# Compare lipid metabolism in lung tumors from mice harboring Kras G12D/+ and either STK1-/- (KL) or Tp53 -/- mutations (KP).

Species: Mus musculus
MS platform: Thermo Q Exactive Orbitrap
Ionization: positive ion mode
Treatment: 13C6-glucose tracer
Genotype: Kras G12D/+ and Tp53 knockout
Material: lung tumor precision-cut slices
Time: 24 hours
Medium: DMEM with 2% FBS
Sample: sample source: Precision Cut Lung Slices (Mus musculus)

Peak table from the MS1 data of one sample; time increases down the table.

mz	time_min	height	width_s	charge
558.526	11.08	9.5e5	4	-
766.630	11.08	7.4e5	5	1
754.589	11.08	7.1e5	4	1
739.571	11.08	6.9e5	4	-
752.581	11.08	6.2e5	6	-
776.579	11.08	2.0e6	5	-
559.530	11.08	9.0e5	4	-
862.540	11.08	6.7e5	5	-
948.329	11.08	6.0e5	6	-
840.557	11.09	4.8e6	6	1
649.401	11.09	2.0e6	5	1
709.585	11.09	1.1e6	6	-
787.530	11.09	1.0e6	11	-
536.277	11.09	8.2e5	5	-
802.537	11.09	8.2e5	6	-
908.640	11.09	6.5e5	15	-
762.616	11.09	6.3e5	4	1
852.575	11.10	1.8e6	5	1
805.536	11.10	1.2e6	5	-
776.522	11.10	1.2e6	4	1
863.605	11.10	1.1e6	5	1
713.598	11.10	7.3e5	6	-
823.546	11.10	7.2e5	5	-
793.548	11.11	2.4e6	6	-
709.608	11.11	2.2e6	5	-
860.534	11.11	1.2e6	6	-
857.584	11.12	4.2e6	6	1
723.540	11.12	1.9e6	5	1
1229.772	11.12	1.7e6	5	1
657.234	11.12	1.4e6	8	1
792.543	11.12	1.3e6	4	-
732.597	11.12	1.3e6	5	1
846.578	11.12	1.1e6	6	-
1032.727	11.12	1.1e6	5	-
707.578	11.12	1.0e6	5	1
1015.723	11.12	8.9e5	5	-
857.563	11.12	8.2e5	6	1
778.558	11.12	7.2e5	10	-
739.526	11.12	6.9e5	8	-
512.197	11.12	6.5e5	8	-
752.522	11.13	4.2e6	6	1
810.528	11.13	2.1e6	15	-
816.573	11.13	1.2e6	5	1
1042.737	11.13	1.1e6	6	1
570.310	11.13	6.7e5	4	-
774.504	11.13	6.3e5	5	-
799.548	11.13	5.9e5	4	-
769.548	11.14	6.1e6	5	1
871.569	11.14	4.0e6	5	1
1024.677	11.14	3.3e6	5	1
512.277	11.14	2.0e6	5	1
530.287	11.14	1.5e6	4	1
786.528	11.14	1.5e6	14	-
659.512	11.14	8.6e5	5	-
611.539	11.15	3.6e6	5	1
583.508	11.15	1.3e6	6	1
736.511	11.15	9.0e5	9	-
717.526	11.15	7.2e5	10	-
960.626	11.15	6.9e5	4	1
768.518	11.15	6.8e5	8	-
528.299	11.15	8.2e5	5	-
785.571	11.15	7.4e5	4	-
768.544	11.16	3.4e6	5	-
731.612	11.16	9.0e5	6	1
679.448	11.17	4.8e6	5	1
594.575	11.17	2.8e6	6	1
586.548	11.17	2.8e6	6	1
936.626	11.17	2.1e6	6	-
727.598	11.17	1.6e6	5	1
546.310	11.17	1.6e6	5	1
1498.058	11.17	1.3e6	4	1
777.535	11.17	1.3e6	5	-
727.507	11.17	1.2e6	6	-
778.598	11.17	1.2e6	5	1
596.582	11.17	1.2e6	6	1
763.579	11.17	7.8e5	5	1
1473.063	11.17	6.7e5	4	-
934.822	11.17	6.3e5	28	-
590.562	11.18	4.8e6	5	1
592.569	11.18	4.4e6	5	1
588.555	11.18	3.5e6	6	-
771.514	11.18	3.4e6	5	1
1453.047	11.18	2.0e6	5	-
780.605	11.18	1.8e6	4	1
784.618	11.18	1.7e6	5	1
723.584	11.18	1.6e6	6	1
584.542	11.18	1.4e6	6	-
799.585	11.18	1.4e6	6	-
1504.077	11.18	1.3e6	3	1
1456.058	11.18	1.2e6	5	-
771.576	11.18	1.2e6	6	-
585.545	11.18	1.1e6	5	-
765.585	11.18	9.3e5	6	-
761.572	11.18	8.5e5	3	-
1462.076	11.18	8.5e5	5	1
774.526	11.18	6.5e5	7	1
589.558	11.19	2.2e6	5	-
1459.067	11.19	1.2e6	4	1
798.527	11.19	1.1e6	8	1
767.592	11.19	8.6e5	5	1
615.534	11.20	8.7e5	7	-
1472.060	11.20	6.1e5	4	-
808.560	11.21	6.3e6	10	-
897.621	11.21	3.4e6	5	1
726.503	11.21	2.7e6	6	-
677.559	11.21	2.2e6	6	1
1454.051	11.21	2.0e6	5	1
937.623	11.21	1.7e6	8	1
1457.062	11.21	7.8e5	4	1
1660.089	11.21	7.6e5	3	1
1411.047	11.21	7.3e5	4	1
517.446	11.21	6.6e5	29	-
1408.038	11.21	6.4e5	5	1
914.573	11.22	5.4e6	5	1
777.573	11.22	2.3e6	4	1
933.545	11.22	1.8e6	3	1
763.558	11.22	1.3e6	5	1
746.533	11.22	6.8e5	4	-
771.561	11.22	6.6e5	7	-
833.563	11.22	5.3e6	6	1
920.594	11.22	1.0e6	4	1
662.475	11.22	9.8e5	9	-
774.564	11.22	9.4e5	10	1
1636.087	11.22	9.0e5	3	1
952.830	11.22	7.4e5	9	-
909.545	11.23	4.3e6	8	-
811.570	11.23	2.0e6	13	-
855.557	11.23	1.1e6	9	-
870.615	11.23	1.1e6	5	-
733.537	11.23	1.0e6	3	-
647.422	11.23	8.3e5	6	-
813.576	11.23	7.5e5	10	1
764.506	11.23	7.4e5	12	-
819.597	11.23	6.5e5	14	-
1650.087	11.23	6.5e5	11	-
817.591	11.23	5.8e5	14	-
691.565	11.24	4.2e6	5	1
583.323	11.24	1.5e6	6	-
872.594	11.24	1.5e6	7	-
640.577	11.24	1.2e6	6	-
953.826	11.24	1.0e6	27	-
900.607	11.24	9.0e5	5	-
745.577	11.24	8.8e5	3	-
918.637	11.24	8.1e5	5	-
935.613	11.24	5.8e5	3	-
910.610	11.25	6.7e6	6	1
896.594	11.25	4.3e6	6	1
638.571	11.25	1.3e6	5	-
635.561	11.25	1.1e6	6	-
1791.146	11.25	9.2e5	5	1
913.620	11.26	5.8e6	6	1
1774.121	11.26	3.6e6	5	1
1750.121	11.26	2.4e6	5	1
637.567	11.26	1.2e6	6	-
639.574	11.26	1.2e6	6	-
641.581	11.26	1.0e6	5	-
919.640	11.26	8.4e5	7	-
736.547	11.26	7.8e5	3	-
852.553	11.26	7.6e5	7	-
1767.146	11.26	7.1e5	5	1
603.293	11.26	6.4e5	5	-
645.544	11.26	5.9e5	4	-
732.534	11.27	6.2e6	4	-
1777.130	11.27	2.9e6	5	1
741.564	11.27	2.7e6	4	1
882.570	11.27	2.2e6	5	1
889.619	11.27	2.0e6	6	1
739.558	11.27	1.9e6	4	1
513.537	11.27	1.5e6	5	1
737.551	11.27	1.3e6	3	-
642.584	11.27	1.2e6	5	1
636.564	11.27	1.1e6	5	-
856.568	11.27	1.1e6	8	-
917.633	11.27	8.7e5	5	-
886.786	11.27	8.5e5	19	1
873.598	11.27	8.3e5	5	1
853.556	11.27	7.4e5	5	-
619.559	11.27	6.5e5	3	-
954.831	11.27	6.4e5	7	-
910.549	11.28	2.4e6	7	-
765.537	11.28	2.1e6	13	-
692.593	11.28	2.1e6	4	-
799.582	11.28	1.8e6	4	1
854.553	11.28	1.7e6	16	-
738.554	11.28	1.1e6	4	-
916.630	11.28	8.8e5	7	-
782.723	11.28	7.5e5	12	-
827.663	11.28	6.9e5	5	-
674.583	11.28	6.5e5	3	-
901.610	11.28	6.4e5	6	1
686.512	11.28	5.9e5	4	-
809.605	11.29	6.6e6	5	1
927.810	11.29	4.0e6	53	-
970.785	11.29	3.5e6	27	1
832.570	11.29	3.0e6	9	-
835.580	11.29	2.0e6	6	1
734.568	11.29	2.0e6	7	1
764.533	11.29	1.7e6	13	-
790.578	11.29	1.1e6	5	-
885.579	11.29	9.7e5	4	-
634.557	11.29	9.7e5	7	-
531.547	11.29	9.6e5	6	-
886.550	11.29	8.9e5	9	-
1726.115	11.29	7.5e5	8	1
616.578	11.29	6.0e5	10	-
794.553	11.29	3.0e6	5	1
512.197	11.29	1.7e6	12	1
791.580	11.29	1.4e6	5	-
785.560	11.29	1.4e6	5	1
886.610	11.29	1.1e6	7	-
798.565	11.29	1.0e6	4	-
929.815	11.29	9.6e5	19	-
1651.092	11.29	6.0e5	12	1
814.663	11.29	5.8e5	3	-
649.401	11.30	1.8e6	5	1
766.539	11.30	1.5e6	9	1
828.553	11.30	1.4e6	7	-
865.795	11.30	8.0e5	13	-
709.579	11.30	7.9e5	5	-
1261.814	11.30	7.2e5	5	1
700.549	11.31	2.5e6	6	-
789.574	11.31	1.6e6	10	-
788.570	11.31	1.2e6	4	-
813.976	11.31	1.1e6	5	-
1675.099	11.31	1.0e6	7	-
727.574	11.31	9.8e5	6	-
705.565	11.32	2.9e6	5	1
840.574	11.32	1.8e6	6	1
1699.101	11.32	1.3e6	6	1
844.614	11.32	1.2e6	5	-
846.594	11.32	1.2e6	5	1
950.816	11.32	1.1e6	18	1
1723.101	11.32	7.0e5	5	1
775.574	11.32	6.8e5	4	-
820.549	11.32	5.9e5	6	-
805.574	11.33	3.8e6	7	1
856.595	11.33	3.4e6	5	1
873.622	11.33	3.3e6	5	1
699.546	11.33	2.4e6	6	-
698.542	11.33	2.3e6	6	-
799.547	11.33	1.9e6	5	-
704.562	11.33	1.6e6	2	-
1026.693	11.33	1.1e6	5	-
858.525	11.33	9.6e5	8	-
823.547	11.33	8.2e5	5	-
520.508	11.33	6.2e5	9	-
816.575	11.34	3.9e6	5	1
767.581	11.34	2.6e6	6	-
822.594	11.34	1.7e6	6	-
795.584	11.34	1.5e6	6	-
887.005	11.34	1.1e6	6	-
874.665	11.34	9.5e5	5	-
1649.083	11.34	9.3e5	12	-
820.587	11.34	9.3e5	6	1
1676.103	11.34	7.8e5	6	1
1505.076	11.34	6.7e5	6	1
775.548	11.35	5.2e6	8	-
761.561	11.35	4.3e6	5	-
662.511	11.35	3.4e6	5	1
837.575	11.35	1.1e6	5	1
798.594	11.35	5.1e6	6	1
763.567	11.35	4.6e6	5	1
762.564	11.35	3.4e6	6	-
656.560	11.35	2.9e6	6	1
814.478	11.35	7.7e5	5	-
797.590	11.35	6.9e5	7	-
838.549	11.36	6.7e6	8	-
716.522	11.36	6.0e6	6	1
930.606	11.36	5.3e6	6	-
791.552	11.36	5.3e6	8	-
913.580	11.36	3.7e6	5	-
819.584	11.36	2.3e6	6	-
933.616	11.36	2.3e6	6	1
719.532	11.36	1.5e6	5	1
916.589	11.36	1.4e6	5	1
802.558	11.36	1.3e6	5	-
1624.079	11.36	9.1e5	8	1
800.552	11.36	8.8e5	5	-
736.491	11.36	8.4e5	6	-
1466.088	11.36	8.0e5	4	1
823.598	11.36	7.5e5	5	-
776.520	11.36	7.2e5	7	1
1484.069	11.36	7.0e5	4	1
1488.081	11.36	7.0e5	5	1
745.588	11.37	6.4e6	7	1
813.573	11.37	3.1e6	4	1
834.525	11.37	2.6e6	10	1
796.548	11.37	2.3e6	5	1
1463.079	11.37	2.1e6	5	1
810.526	11.37	1.7e6	10	-
923.637	11.37	1.6e6	5	1
796.587	11.37	8.0e5	6	-
1601.083	11.37	7.5e5	6	-
739.501	11.37	7.4e5	4	-
797.530	11.37	7.1e5	6	-
842.563	11.37	6.9e5	7	-
889.795	11.37	5.9e5	24	-
1648.079	11.38	6.6e5	5	-
736.584	11.38	6.3e5	4	-
750.564	11.39	6.6e6	6	1
753.523	11.39	1.9e6	7	-
772.547	11.39	1.0e6	6	1
694.480	11.39	6.7e5	6	-
664.527	11.40	5.8e6	5	1
753.574	11.40	5.6e6	5	-
1460.069	11.40	1.6e6	6	1
715.501	11.40	1.3e6	5	1
920.631	11.40	7.8e5	5	1
712.491	11.41	2.5e6	5	1
595.560	11.41	9.5e5	4	-
829.598	11.41	7.2e5	6	-
856.774	11.41	7.1e5	23	-
668.541	11.41	6.5e5	6	-
688.491	11.42	4.8e6	6	1
768.579	11.42	3.7e6	5	1
752.519	11.42	3.4e6	8	-
715.575	11.42	2.1e6	6	-
591.534	11.42	2.0e6	9	1
691.501	11.42	1.6e6	6	1
928.835	11.42	1.1e6	7	1
667.537	11.42	8.7e5	5	-
974.817	11.42	6.6e5	6	1
534.488	11.42	6.0e5	4	-
907.638	11.42	2.3e6	5	1
947.789	11.42	2.1e6	18	1
905.817	11.42	2.1e6	48	1
784.585	11.42	1.7e6	4	1
860.806	11.42	1.1e6	19	1
531.462	11.42	1.1e6	25	1
594.544	11.42	8.9e5	8	-
760.584	11.42	7.6e5	4	-
995.789	11.42	7.0e5	15	-
873.764	11.42	6.5e5	10	-
909.616	11.43	4.1e6	5	-
846.754	11.43	1.2e6	7	1
907.793	11.43	9.8e5	8	-
817.600	11.43	6.4e5	5	-
898.610	11.43	6.4e5	5	-
738.543	11.43	6.0e5	8	-
877.795	11.43	5.9e5	5	-
781.574	11.44	5.1e6	8	1
892.590	11.44	3.4e6	5	-
516.426	11.44	1.7e6	4	1
910.822	11.44	8.0e5	15	1
1255.788	11.44	6.7e5	5	1
579.534	11.45	2.1e6	9	1
742.537	11.45	1.4e6	16	1
815.685	11.45	9.8e5	5	-
672.540	11.45	7.4e5	8	1
821.612	11.45	7.2e5	5	-
564.429	11.46	1.3e6	4	-
646.581	11.47	4.7e6	6	1
835.621	11.47	3.8e6	5	1
765.516	11.47	1.6e6	5	1
818.594	11.47	1.4e6	5	1
722.563	11.47	1.2e6	5	-
540.498	11.47	9.3e5	8	-
691.574	11.47	8.5e5	5	-
914.641	11.47	8.3e5	4	-
746.533	11.48	3.7e6	9	1
762.506	11.48	3.6e6	6	1
776.542	11.48	3.1e6	9	1
897.584	11.48	1.3e6	4	-
881.576	11.48	1.3e6	5	-
894.598	11.48	1.2e6	6	1
802.535	11.48	1.1e6	6	1
574.555	11.48	8.7e5	6	1
842.572	11.48	8.4e5	7	-
1510.082	11.48	7.2e5	3	1
729.574	11.48	7.1e5	5	-
1453.099	11.48	5.8e5	3	1
919.608	11.48	5.8e5	4	-
878.568	11.49	3.7e6	5	1
688.528	11.49	2.7e6	11	1
641.549	11.49	1.3e6	3	1
637.555	11.49	9.2e5	4	1
613.555	11.49	1.7e6	5	1
630.543	11.49	1.2e6	12	-
1482.123	11.49	9.4e5	3	-
1565.115	11.49	8.6e5	5	-
1563.109	11.49	6.6e5	8	-
1477.090	11.49	6.6e5	5	1
617.550	11.49	6.4e5	7	-
767.590	11.49	6.2e5	2	-
849.584	11.49	6.1e5	5	-
1433.104	11.50	2.4e6	4	1
1427.139	11.50	2.0e6	3	-
639.507	11.50	1.1e6	5	1
864.639	11.50	1.1e6	5	-
1507.120	11.50	8.6e5	3	1
669.517	11.50	6.1e5	6	-
1483.120	11.51	3.9e6	5	1
1486.130	11.51	3.0e6	4	1
717.514	11.51	2.1e6	6	-
636.496	11.51	1.8e6	5	1
873.584	11.51	1.7e6	4	1
831.590	11.51	1.2e6	6	-
641.513	11.51	1.2e6	6	1
749.552	11.51	7.5e5	5	-
714.505	11.52	6.4e6	7	1
